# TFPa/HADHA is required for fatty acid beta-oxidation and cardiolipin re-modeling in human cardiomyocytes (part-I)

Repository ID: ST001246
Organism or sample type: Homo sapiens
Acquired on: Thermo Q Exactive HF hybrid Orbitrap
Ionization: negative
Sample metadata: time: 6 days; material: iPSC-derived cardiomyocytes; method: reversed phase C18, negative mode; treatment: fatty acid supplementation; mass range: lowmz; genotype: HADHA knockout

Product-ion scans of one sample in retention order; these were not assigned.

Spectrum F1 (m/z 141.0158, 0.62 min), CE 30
76.314|46.7
130.688|57.5
141.020|100.0

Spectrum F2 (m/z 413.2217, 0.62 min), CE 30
91.119|66.6
119.091|61.8
305.710|69.6
345.157|67.8
373.830|70.6
375.247|69.1
393.233|100.0
400.125|62.1

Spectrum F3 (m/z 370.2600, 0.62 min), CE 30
212.952|100.0
292.226|16.7
299.137|8.5
304.249|11.5

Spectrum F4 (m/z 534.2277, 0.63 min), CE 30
100.932|32.5
115.920|100.0
158.975|61.7
215.197|8.5
220.757|11.7

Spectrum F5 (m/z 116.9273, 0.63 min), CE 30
90.009|0.6
99.925|22.8
116.927|100.0

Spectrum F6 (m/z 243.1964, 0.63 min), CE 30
82.903|1.4
160.976|1.4
161.011|2.2
197.191|1.6
218.755|5.3
220.927|1.6
243.197|100.0

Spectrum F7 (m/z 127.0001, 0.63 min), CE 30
80.679|99.3
94.331|90.1
105.533|100.0

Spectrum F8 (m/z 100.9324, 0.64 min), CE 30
93.972|1.6
100.932|100.0

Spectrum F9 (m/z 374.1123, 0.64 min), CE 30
374.130|0.9
374.156|0.6
374.245|100.0
374.332|0.6

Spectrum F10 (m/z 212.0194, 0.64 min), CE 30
92.049|29.5
136.043|17.0
141.001|29.2
146.097|44.5
148.112|100.0
156.012|20.2

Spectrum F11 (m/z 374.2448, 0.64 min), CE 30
374.133|0.9
374.156|0.6
374.245|100.0
374.359|0.6
374.389|0.6

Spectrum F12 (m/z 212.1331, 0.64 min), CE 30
92.049|29.9
134.027|6.8
136.043|23.7
141.001|33.2
146.097|50.0
148.112|100.0
156.011|19.8

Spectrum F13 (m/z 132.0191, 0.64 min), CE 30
77.013|100.0
84.913|15.6
91.029|26.8

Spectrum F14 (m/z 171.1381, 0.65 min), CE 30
72.982|0.6
88.987|0.9
89.023|0.7
99.925|1.2
104.082|0.6
110.067|0.6
115.919|1.0
127.076|0.6
144.020|3.7
144.056|2.4
171.138|100.0

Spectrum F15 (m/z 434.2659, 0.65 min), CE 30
213.743|3.3
374.245|100.0

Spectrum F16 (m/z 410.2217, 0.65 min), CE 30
120.530|22.0
125.410|23.2
147.053|23.9
217.542|60.1
222.326|25.8
248.351|21.8
374.245|100.0

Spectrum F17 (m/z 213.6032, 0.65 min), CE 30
92.049|32.9
93.053|20.1
136.043|12.5
137.046|10.1
138.038|11.1
141.001|14.9
142.004|20.9
142.996|18.0
146.097|35.9
147.100|47.1
148.112|78.0
149.116|100.0
150.119|6.6
156.011|7.7
157.015|12.8
158.007|11.1

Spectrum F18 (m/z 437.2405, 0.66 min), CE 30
217.996|43.6
284.091|18.9
375.253|34.2
377.254|100.0

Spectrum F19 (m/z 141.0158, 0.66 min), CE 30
141.020|100.0
141.045|46.2

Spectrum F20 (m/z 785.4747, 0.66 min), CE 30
217.079|91.8
265.794|100.0
569.167|99.8
588.990|100.0

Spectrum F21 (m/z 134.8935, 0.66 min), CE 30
99.925|1.8
134.894|100.0

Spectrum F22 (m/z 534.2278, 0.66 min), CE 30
100.932|36.8
115.920|100.0
118.955|4.2
158.974|58.8
160.084|4.2
193.779|3.9
237.790|4.2
309.268|4.5
339.359|3.9

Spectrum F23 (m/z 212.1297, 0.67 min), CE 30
92.049|28.5
134.027|6.0
136.043|20.7
141.001|27.8
146.097|40.9
148.112|100.0
156.011|19.3

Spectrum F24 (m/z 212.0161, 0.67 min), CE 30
92.049|27.9
134.027|4.9
136.043|20.0
141.000|27.2
146.096|39.3
148.112|100.0
156.012|18.4

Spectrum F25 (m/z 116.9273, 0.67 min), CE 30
90.008|0.5
99.925|21.2
116.927|100.0

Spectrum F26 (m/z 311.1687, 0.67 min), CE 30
183.011|4.7
311.169|100.0

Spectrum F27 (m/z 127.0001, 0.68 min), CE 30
97.393|88.7
108.490|100.0

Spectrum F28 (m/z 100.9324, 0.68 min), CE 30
81.934|1.6
100.932|100.0

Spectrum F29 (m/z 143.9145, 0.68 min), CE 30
98.128|1.9
99.925|100.0
143.915|9.6

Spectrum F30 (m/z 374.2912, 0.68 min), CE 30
93.559|100.0

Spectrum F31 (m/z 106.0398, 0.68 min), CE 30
79.029|2.8
89.222|2.6
100.577|2.2
101.288|2.0
106.040|100.0

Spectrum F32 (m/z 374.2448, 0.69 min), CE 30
93.559|1.2
374.245|100.0

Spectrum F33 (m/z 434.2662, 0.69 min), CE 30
217.136|1.2
217.158|1.3
374.166|1.1
374.245|100.0
388.259|6.5

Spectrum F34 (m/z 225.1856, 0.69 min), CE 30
198.079|0.7
200.223|0.5
207.175|0.9
215.937|1.9
225.186|100.0

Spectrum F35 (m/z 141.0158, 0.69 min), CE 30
141.020|100.0
141.045|59.0

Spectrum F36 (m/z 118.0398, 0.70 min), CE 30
91.029|45.7
92.970|9.4
100.925|45.9
111.854|8.9
118.040|100.0

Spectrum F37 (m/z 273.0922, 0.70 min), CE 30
93.033|100.0
273.092|94.1

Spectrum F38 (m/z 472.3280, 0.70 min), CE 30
220.729|1.3
269.212|100.0

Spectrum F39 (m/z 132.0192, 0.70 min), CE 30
72.075|22.2
77.013|100.0
91.029|50.3
124.057|25.2

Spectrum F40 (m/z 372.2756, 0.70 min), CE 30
138.861|75.9
255.256|80.5
280.894|100.0

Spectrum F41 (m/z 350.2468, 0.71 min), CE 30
133.852|14.4
153.039|16.8
213.405|100.0
213.430|54.7
326.874|17.3

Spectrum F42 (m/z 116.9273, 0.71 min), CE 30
90.008|1.0
99.925|21.3
116.927|100.0

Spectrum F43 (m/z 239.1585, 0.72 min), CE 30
116.971|0.6
239.159|100.0

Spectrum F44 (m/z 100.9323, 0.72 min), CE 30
83.878|2.4
100.932|100.0

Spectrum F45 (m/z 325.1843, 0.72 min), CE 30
183.011|3.7
325.184|100.0

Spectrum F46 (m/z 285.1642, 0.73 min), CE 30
157.113|9.0
202.988|33.0
217.003|8.7
239.158|100.0

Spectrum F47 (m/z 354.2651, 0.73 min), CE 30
99.925|94.5
272.230|100.0
304.237|65.1

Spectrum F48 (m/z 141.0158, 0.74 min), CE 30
76.337|18.7
94.319|15.7
139.206|16.9
141.020|100.0

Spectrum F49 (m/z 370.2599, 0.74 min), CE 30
215.949|100.0
227.202|81.0
271.228|56.5
352.173|50.0

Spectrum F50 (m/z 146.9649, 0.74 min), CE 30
70.005|66.1
77.079|80.1
87.097|78.8
103.018|100.0
112.962|71.0
113.917|76.4
118.941|85.8
120.936|86.6
124.913|74.7
125.928|79.0
129.965|74.4
139.100|76.5
141.114|79.6
142.898|74.0

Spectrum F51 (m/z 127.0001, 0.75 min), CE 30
75.386|100.0
83.540|86.1
90.614|88.8

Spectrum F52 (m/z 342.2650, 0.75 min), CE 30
94.626|27.0
202.081|26.2
217.579|100.0
239.783|33.7
306.568|28.4
336.920|30.1

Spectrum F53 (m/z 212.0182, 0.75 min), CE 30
92.049|30.3
136.043|24.0
141.001|30.6
146.097|47.7
148.112|100.0
156.011|22.9

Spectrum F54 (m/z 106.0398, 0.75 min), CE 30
72.899|2.3
96.323|2.1
106.040|100.0

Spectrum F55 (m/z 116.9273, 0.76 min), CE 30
90.009|1.6
99.925|23.4
116.927|100.0

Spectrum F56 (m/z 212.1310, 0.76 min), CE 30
92.049|27.2
134.027|6.1
136.043|22.1
141.000|29.0
146.097|45.3
148.112|100.0
156.011|18.5

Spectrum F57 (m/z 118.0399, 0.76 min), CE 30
91.029|39.9
100.925|28.1
118.040|100.0

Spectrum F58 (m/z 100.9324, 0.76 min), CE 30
99.925|68.8
100.925|14.3
100.932|100.0
100.966|3.4

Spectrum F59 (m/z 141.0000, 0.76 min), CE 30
86.151|100.0
87.068|92.6

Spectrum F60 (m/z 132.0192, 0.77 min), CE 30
77.014|61.4
91.029|100.0
132.018|41.7

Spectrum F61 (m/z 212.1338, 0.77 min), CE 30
92.049|30.8
134.027|6.0
136.043|22.1
141.000|29.0
146.096|46.1
148.112|100.0
156.012|20.8

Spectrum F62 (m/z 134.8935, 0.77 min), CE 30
121.713|1.4
128.833|1.5
134.894|100.0

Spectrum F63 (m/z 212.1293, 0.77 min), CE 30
92.049|30.4
134.027|5.7
136.043|22.5
141.000|31.1
146.097|45.7
148.112|100.0
156.012|20.9
